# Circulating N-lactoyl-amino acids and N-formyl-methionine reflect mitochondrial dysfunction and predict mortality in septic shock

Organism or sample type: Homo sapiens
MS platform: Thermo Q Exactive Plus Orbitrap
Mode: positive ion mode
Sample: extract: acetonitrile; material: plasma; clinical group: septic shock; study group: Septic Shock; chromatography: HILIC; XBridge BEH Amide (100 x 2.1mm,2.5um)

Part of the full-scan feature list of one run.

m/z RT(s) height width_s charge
244.202 288 1.1e5 5 -
359.145 290 1.1e6 6 1
166.086 290 8.3e5 7 -
160.108 290 4.8e5 3 -
573.204 290 4.7e5 5 -
388.135 290 4.6e5 7 1
477.154 290 4.2e5 7 -
342.119 290 3.9e5 6 -
172.097 290 3.3e5 8 -
765.333 290 2.8e5 7 1
400.171 290 2.8e5 5 -
247.106 290 2.5e5 6 -
134.060 290 2.4e5 8 -
90.091 290 2.2e5 20 -
598.170 290 2.1e5 6 -
92.049 290 2.0e5 7 -
391.284 290 1.6e5 72 -
73.028 290 1.6e5 5 -
168.066 290 1.5e5 9 -
242.114 290 1.4e5 6 -
167.037 290 1.2e5 5 -
175.071 291 1.9e6 6 -
463.138 291 1.8e6 6 1
119.016 291 1.6e6 8 -
459.197 291 8.3e5 7 1
171.076 291 7.4e5 6 -
502.166 291 6.2e5 6 -
180.088 291 5.2e5 6 -
201.984 291 3.8e5 7 -
153.068 291 2.8e5 5 -
86.281 291 1.9e5 5 -
381.187 291 1.6e5 6 -
493.181 291 1.2e5 5 -
242.096 291 1.1e5 5 -
113.023 291 1.1e5 5 -
485.163 292 1.5e6 9 1
148.097 292 1.5e6 6 -
222.079 292 1.4e6 5 -
217.118 292 5.8e5 6 -
188.103 292 4.3e5 7 -
129.066 292 4.2e5 9 -
136.043 292 3.5e5 7 -
802.194 292 3.2e5 5 -
157.097 292 2.9e5 8 -
159.113 292 2.8e5 11 -
147.076 292 2.6e5 9 -
449.176 292 2.5e5 8 -
443.166 292 2.4e5 5 -
190.107 292 2.2e5 7 -
252.090 292 2.2e5 7 -
191.103 292 1.8e5 7 -
118.101 292 1.3e5 5 -
111.293 292 1.3e5 5 -
103.087 292 1.2e5 7 -
199.108 292 9.0e4 7 -
523.167 293 1.5e6 5 1
160.097 293 1.1e6 6 -
130.050 293 9.2e5 6 -
140.071 293 8.6e5 6 -
122.081 293 7.2e5 12 -
372.140 293 4.9e5 6 -
176.092 293 4.4e5 6 -
208.064 293 4.1e5 6 -
454.601 293 2.8e5 5 -
121.040 293 2.4e5 5 -
137.027 293 2.3e5 5 -
927.208 293 1.8e5 4 -
234.027 293 1.5e5 5 -
195.032 293 1.4e5 8 -
157.061 293 1.3e5 11 -
146.980 293 1.2e5 15 -
444.311 293 1.2e5 8 -
158.081 294 1.9e6 6 -
196.072 294 1.1e6 5 -
158.067 294 8.0e5 11 -
262.165 294 6.6e5 6 -
120.102 294 5.8e5 6 -
696.364 294 5.4e5 5 1
418.126 294 5.0e5 6 -
167.049 294 4.6e5 7 -
108.011 294 3.8e5 6 -
243.101 294 3.4e5 5 -
773.077 294 2.8e5 5 -
523.048 294 2.7e5 5 -
188.128 294 2.7e5 6 -
725.128 294 2.5e5 5 -
378.140 294 2.4e5 6 -
127.021 294 2.1e5 5 -
475.099 294 1.7e5 8 -
330.082 294 1.6e5 11 -
143.049 294 1.5e5 6 -
98.035 294 1.0e5 13 -
187.108 294 9.3e4 8 -
383.095 295 1.7e6 6 1
294.155 295 1.0e6 7 1
254.161 295 8.9e5 9 1
125.071 295 5.7e5 7 -
300.175 295 5.3e5 7 -
85.028 295 4.9e5 5 -
498.172 295 4.6e5 5 -
104.082 295 3.3e5 6 -
427.157 295 2.8e5 5 -
372.238 295 2.1e5 5 -
398.033 295 2.1e5 6 -
185.081 295 2.0e5 5 -
145.134 295 1.6e5 7 -
600.114 295 1.5e5 5 -
194.048 295 1.3e5 5 -
315.105 295 1.3e5 5 -
431.166 297 1.4e6 5 -
325.053 297 1.0e6 5 -
418.171 297 8.6e5 5 -
303.071 297 6.7e5 6 -
186.087 297 6.3e5 5 -
124.076 297 5.0e5 7 -
423.126 297 4.8e5 5 -
172.073 297 3.9e5 5 -
181.053 297 3.7e5 5 -
102.091 297 3.6e5 46 -
657.293 297 3.5e5 6 -
553.189 297 3.0e5 5 -
72.480 297 2.7e5 5 -
127.039 297 2.0e5 5 -
622.095 297 1.9e5 5 -
100.112 297 1.8e5 6 -
403.171 297 1.5e5 6 -
188.092 297 1.5e5 7 -
95.024 297 1.4e5 5 -
113.035 297 1.3e5 5 -
128.107 297 1.2e5 14 -
143.118 297 1.2e5 10 -
139.988 297 1.0e5 18 -
226.105 298 1.7e6 6 -
230.133 298 1.1e6 12 -
206.136 298 5.4e5 6 -
229.124 298 5.1e5 5 -
497.081 298 4.9e5 8 1
357.104 298 3.9e5 7 -
208.139 298 3.2e5 5 -
104.992 298 2.6e5 8 -
157.975 298 1.9e5 54 -
76.076 298 1.6e5 7 -
126.091 298 1.3e5 16 -
279.134 298 1.0e5 16 -
529.294 298 9.8e4 7 -
432.270 299 1.9e6 5 -
613.268 299 1.6e6 6 1
137.071 299 9.9e5 4 -
205.121 299 6.2e5 7 -
457.182 299 5.7e5 5 -
117.068 299 5.5e5 4 -
629.241 299 3.5e5 5 -
96.044 299 9.7e4 16 -
230.152 300 1.6e6 6 -
252.115 300 1.5e6 5 -
266.102 300 1.5e6 5 -
251.136 300 1.5e6 6 -
160.034 300 7.5e5 5 -
163.048 300 4.7e5 5 -
262.069 300 4.5e5 4 -
316.137 300 4.3e5 12 -
184.058 300 3.8e5 5 -
192.069 300 2.9e5 8 -
236.114 300 2.5e5 6 -
256.300 300 1.6e5 15 -
569.241 301 1.4e6 6 1
84.081 301 1.4e6 8 -
372.066 301 1.1e6 6 1
228.087 301 1.1e6 5 -
381.165 301 1.0e6 5 -
180.049 301 6.2e5 6 -
189.087 301 5.4e5 5 -
169.986 301 4.9e5 12 -
160.037 301 4.4e5 5 -
304.058 301 4.3e5 7 -
268.090 301 3.7e5 3 -
433.237 301 3.3e5 6 -
721.143 301 3.2e5 5 -
322.157 301 2.6e5 8 -
519.063 301 1.3e5 5 -
333.116 301 1.2e5 8 -
205.101 302 1.3e6 6 -
231.134 302 1.3e6 5 -
233.063 302 1.2e6 7 -
226.069 302 8.9e5 5 -
227.064 302 7.5e5 8 -
204.030 302 7.0e5 6 -
292.150 302 6.9e5 5 -
255.095 302 6.7e5 7 -
175.108 302 6.0e5 6 -
134.092 302 5.3e5 5 -
304.150 302 4.8e5 5 -
265.105 302 4.5e5 5 -
140.068 302 4.1e5 6 -
131.082 302 3.9e5 6 -
293.057 302 3.2e5 7 -
300.088 302 3.1e5 3 -
185.092 302 3.1e5 8 -
503.114 302 2.8e5 8 -
374.035 302 2.4e5 8 -
